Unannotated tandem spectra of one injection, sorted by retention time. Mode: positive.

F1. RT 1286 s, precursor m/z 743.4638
m/e	679.471	697.473	680.468	698.478	203.180	175.149	725.474	163.148	726.474	191.179	679.645	681.477	447.270	489.318	698.639	502.331	189.162	177.160	409.224	493.296	507.280	699.505	176.152	187.147	571.431	661.457	501.325	452.281
int	100	53	48	40	34	26	26	18	18	17	13	13	10	9	9	8	8	8	8	8	7	7	6	6	6	6	6	5

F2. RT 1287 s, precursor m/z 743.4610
m/e	679.467	697.482	680.476	698.490	175.145	725.466	203.173	163.147	507.294	681.476	489.292	479.316	187.147	191.181	203.223	707.504	726.457	727.496	177.162	699.483	493.291	494.296	661.463	189.162	205.084	520.294	711.064	473.317
int	100	74	51	30	26	19	19	14	13	13	13	11	10	10	9	9	9	8	8	8	7	7	7	7	6	6	6	6

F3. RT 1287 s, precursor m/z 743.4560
m/e	679.463	697.498	698.477	680.490	175.146	203.177	726.468	725.480	163.147	661.453	507.317	681.484	191.175	187.150	508.311	489.302	177.151	699.470	663.451	493.271	529.424	686.526	189.158	319.131	663.559	494.295	471.290	490.299
int	100	45	36	31	25	22	21	20	16	14	12	11	11	10	8	8	7	6	6	5	5	5	5	5	5	5	5	5

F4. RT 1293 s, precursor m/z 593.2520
m/e	533.236	534.240
int	100	76

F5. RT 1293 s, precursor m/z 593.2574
m/e	533.255	121.089	447.692
int	100	85	74

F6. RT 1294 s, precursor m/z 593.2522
m/e	533.253	533.335	534.260	325.189	454.324
int	100	37	34	22	20

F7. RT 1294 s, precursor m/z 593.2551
m/e	533.246	534.285	241.189	561.784	543.272	304.237
int	100	20	12	12	10	10

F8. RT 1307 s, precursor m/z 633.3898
m/e	255.211	315.195	131.085	283.202	597.395	199.148	301.211	256.210	316.200	109.101	173.135	145.099	598.394	284.206	157.101	185.131	281.191	171.115	149.058	213.159	117.076	615.424	159.115	123.116	132.089	579.372	111.117	569.419
int	100	82	76	69	31	25	21	20	19	18	18	18	14	14	13	13	11	11	10	10	10	10	10	10	10	9	9	8

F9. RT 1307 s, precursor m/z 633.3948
m/e	255.210	131.085	283.201	315.195	597.390	145.101	284.206	173.129	143.084	598.402	199.147	256.213	301.215	316.197	159.114	579.375	615.408	109.104	185.133	95.085	171.115	157.104	105.068	213.158	569.391	117.069	129.066	281.188
int	100	77	61	51	35	27	20	19	19	16	16	16	14	14	14	13	12	12	11	10	10	10	9	9	9	8	8	8

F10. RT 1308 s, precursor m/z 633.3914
m/e	255.208	315.192	131.084	283.205	597.384	199.145	256.211	145.099	316.193	159.118	109.101	173.133	185.130	123.117	143.083	95.085	111.114	105.070	81.068	598.420	615.404	157.097	265.191	579.385	281.190	284.202	227.135	301.209
int	100	80	77	75	45	26	25	24	21	17	16	16	16	15	14	14	14	13	12	11	11	11	10	10	10	10	10	10

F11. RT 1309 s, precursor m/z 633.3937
m/e	255.210	131.085	315.194	283.205	597.387	199.146	145.099	109.100	301.212	598.394	143.084	95.084	185.129	256.212	316.197	159.114	284.206	171.116	123.116	189.089	173.131	281.185	579.375	132.089	615.416	129.070	117.068	227.166
int	100	75	59	53	39	20	20	19	19	16	16	16	16	15	14	13	13	12	12	12	12	11	10	10	9	9	8	8

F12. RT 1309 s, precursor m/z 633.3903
m/e	255.210	131.085	283.201	315.193	145.098	597.386	199.149	185.132	109.101	173.131	284.211	598.390	256.216	301.214	316.194	111.117	105.069	159.112	615.397	579.377	189.091	143.085	227.142	281.185	119.084	245.154	137.131	123.116
int	100	79	77	65	29	29	25	21	20	17	17	16	16	15	14	12	12	12	11	11	10	10	10	9	9	9	9	8

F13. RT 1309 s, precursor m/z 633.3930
m/e	255.211	131.084	315.191	283.204	597.385	256.214	199.147	173.132	598.396	145.098	316.197	301.219	185.134	284.208	117.070	95.088	227.178	132.086	143.089	159.117	189.091	615.399	105.072	569.399	111.117	171.112	579.373	157.102
int	100	84	69	60	34	32	31	21	21	20	20	15	13	13	13	12	11	11	11	11	11	11	10	10	10	10	10	9

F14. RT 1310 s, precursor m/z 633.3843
m/e	255.208	315.195	131.086	283.202	597.385	145.101	256.208	284.206	199.146	109.102	598.386	173.131	159.115	171.116	143.084	316.196	301.215	69.070	117.070	132.094	579.366	95.083	615.393	149.059	267.178	123.116	185.132	297.186
int	100	90	88	80	34	26	25	23	22	19	19	18	17	17	17	17	17	16	16	15	14	13	13	12	11	11	11	10

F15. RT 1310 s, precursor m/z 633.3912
m/e	255.210	131.085	315.194	283.202	597.393	199.146	256.212	173.131	145.103	109.102	284.209	159.112	316.198	301.216	171.115	615.398	598.402	132.087	157.102	147.114	95.084	265.192	281.199	267.168	143.085	133.097	185.130	119.086
int	100	70	60	55	31	23	22	21	17	16	15	15	14	13	12	12	12	11	10	10	10	10	10	10	10	9	9	8

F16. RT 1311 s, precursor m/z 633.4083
m/e	255.208	131.084	283.201	315.192	597.380	316.208	199.147	143.084	111.116	145.101	598.391	256.212	173.133	185.130	301.219	109.101	91.052	171.114	189.095	265.194	213.170	123.116	197.131	579.396	569.390	95.082	159.113	301.263
int	100	78	67	66	39	29	26	23	21	19	18	18	17	15	15	14	12	12	12	12	11	11	11	11	10	10	10	9

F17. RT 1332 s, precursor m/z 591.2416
m/e	171.110	313.280
int	100	60

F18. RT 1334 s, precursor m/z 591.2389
m/e	157.106	531.244	313.267	345.247	333.235
int	100	87	73	72	69

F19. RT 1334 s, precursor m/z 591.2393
m/e	259.202	313.270	333.242	589.159
int	100	100	100	94

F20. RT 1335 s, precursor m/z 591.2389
m/e	239.237	289.247	333.227	189.164	147.110
int	100	98	98	85	83

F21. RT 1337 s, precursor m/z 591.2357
m/e	531.235	259.199	333.227	559.227	313.279
int	100	50	39	39	34

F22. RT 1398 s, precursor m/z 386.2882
m/e	358.309	359.312	360.314	86.095	98.099	69.070
int	100	20	8	8	5	5

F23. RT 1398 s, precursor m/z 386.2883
m/e	358.309	359.310	97.100	119.101	360.314
int	100	42	5	5	5

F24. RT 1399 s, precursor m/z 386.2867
m/e	358.307	359.308	360.313
int	100	32	8

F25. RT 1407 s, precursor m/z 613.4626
m/e	613.468	335.253	337.270	595.475	333.242	261.237	596.460	477.373	81.068	121.134	123.121	95.087	109.098	149.137	185.151	203.144	133.097	151.142	489.343	137.120	336.264	243.240	259.204
int	100	21	15	14	12	12	11	7	7	7	7	6	6	6	6	6	6	6	6	6	6	6	5

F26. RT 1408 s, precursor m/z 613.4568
m/e	335.257	337.294	595.468	95.084	123.116	261.221	179.143	111.081	259.197	159.134	259.238	135.111	217.214	313.253	284.243	577.519	243.207	515.356	596.473	333.231
int	100	74	53	51	49	44	33	32	32	31	31	31	30	30	27	27	27	27	27	26

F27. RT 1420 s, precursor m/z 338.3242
m/e	83.084	97.100	69.070	111.117	81.068	95.085	114.089	109.100	121.100	85.102	135.116	100.076	97.066	107.083	149.132	71.086	123.117	67.055	93.070	111.080	125.096	128.107	139.110	86.058	125.135	72.079	153.124	70.070
int	100	74	60	43	38	37	35	34	32	30	26	25	24	19	19	18	18	16	16	16	15	15	15	11	11	11	11	10

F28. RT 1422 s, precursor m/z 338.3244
m/e	83.085	97.101	69.069	95.085	114.091	135.116	71.085	81.069	100.076	109.100	111.116	85.101	111.080	121.102	97.064	125.096	128.106	86.059	93.070	149.132	107.085	139.111	142.121	67.053	123.116	153.125	163.149	79.054
int	100	88	83	46	45	43	39	38	38	36	33	32	30	30	27	23	23	19	18	17	17	13	12	12	12	12	11	11

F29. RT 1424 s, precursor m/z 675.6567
m/e	338.340	339.341	321.314	303.304
int	100	24	13	6

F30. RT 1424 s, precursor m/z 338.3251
m/e	83.085	69.069	97.101	95.085	71.085	81.069	100.076	114.091	111.116	135.116	109.101	121.100	111.080	97.064	85.100	67.053	107.085	86.059	139.111	128.107	149.132	125.095	93.070	142.121	125.131	79.054	123.116	153.126
int	100	79	78	42	40	38	34	34	34	33	29	29	28	27	26	21	19	18	18	17	15	15	15	14	14	11	11	10

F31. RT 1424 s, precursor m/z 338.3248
m/e	83.085	97.100	69.069	95.085	71.084	81.070	114.090	100.075	111.116	111.080	121.101	135.116	107.085	128.106	109.100	97.066	85.100	93.070	149.130	125.096	67.054	86.060	123.115	156.137	139.111	125.130	79.054	303.302
int	100	93	78	44	42	41	41	37	33	29	28	24	24	24	23	23	23	18	17	17	16	15	14	12	12	11	11	9

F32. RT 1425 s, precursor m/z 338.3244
m/e	83.085	97.101	69.070	95.085	71.085	81.069	111.116	121.101	114.091	85.100	100.076	135.115	109.102	97.065	128.106	111.081	149.133	67.053	107.085	86.060	125.095	93.069	125.129	142.121	139.110	123.115	163.146	303.303
int	100	95	79	52	43	41	41	37	36	35	35	32	29	27	24	23	22	21	20	19	18	17	15	13	13	13	13	11

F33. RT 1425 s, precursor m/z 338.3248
m/e	83.085	97.100	69.069	95.085	100.075	81.069	111.116	135.115	114.091	109.101	71.085	85.100	111.080	121.100	107.084	97.064	149.131	125.095	128.107	93.069	142.121	123.116	86.060	125.132	139.111	67.054	163.148	84.089
int	100	100	85	57	50	48	43	42	41	41	40	33	32	31	28	28	27	25	25	23	18	17	17	16	16	16	15	12

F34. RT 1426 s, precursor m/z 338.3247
m/e	83.085	97.100	69.069	95.085	100.075	81.069	114.091	71.085	111.116	109.101	135.115	97.066	121.099	85.101	111.080	107.084	93.068	128.106	86.060	125.096	149.130	67.053	142.124	139.111	123.117	163.146	137.132	303.302
int	100	76	75	50	44	41	40	38	33	32	31	30	30	24	24	22	21	20	19	17	17	15	14	14	14	13	11	10

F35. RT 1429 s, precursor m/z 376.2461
m/e	292.199	293.186	302.191	209.131	303.197	358.245
int	100	83	52	49	42	39

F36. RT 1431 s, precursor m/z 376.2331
m/e	293.190	292.204	302.190	303.181	304.197	359.299
int	100	56	51	42	35	23

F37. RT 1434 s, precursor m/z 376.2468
m/e	302.191	293.191	275.166	292.199	191.136	209.128	220.145
int	100	97	93	83	54	53	48

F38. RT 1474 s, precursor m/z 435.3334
m/e	179.104	161.096	180.105	107.086	133.100	135.116	121.063
int	100	22	20	17	15	11	6

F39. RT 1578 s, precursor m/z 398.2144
m/e	398.240
int	100

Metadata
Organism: Eremophila platycalyx
Mass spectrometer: micrOTOF-Q II
Preparation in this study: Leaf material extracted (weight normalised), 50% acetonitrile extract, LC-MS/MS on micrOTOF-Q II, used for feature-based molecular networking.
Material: leaf extract
Setting: eremean
Phylogenetic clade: h11
Project: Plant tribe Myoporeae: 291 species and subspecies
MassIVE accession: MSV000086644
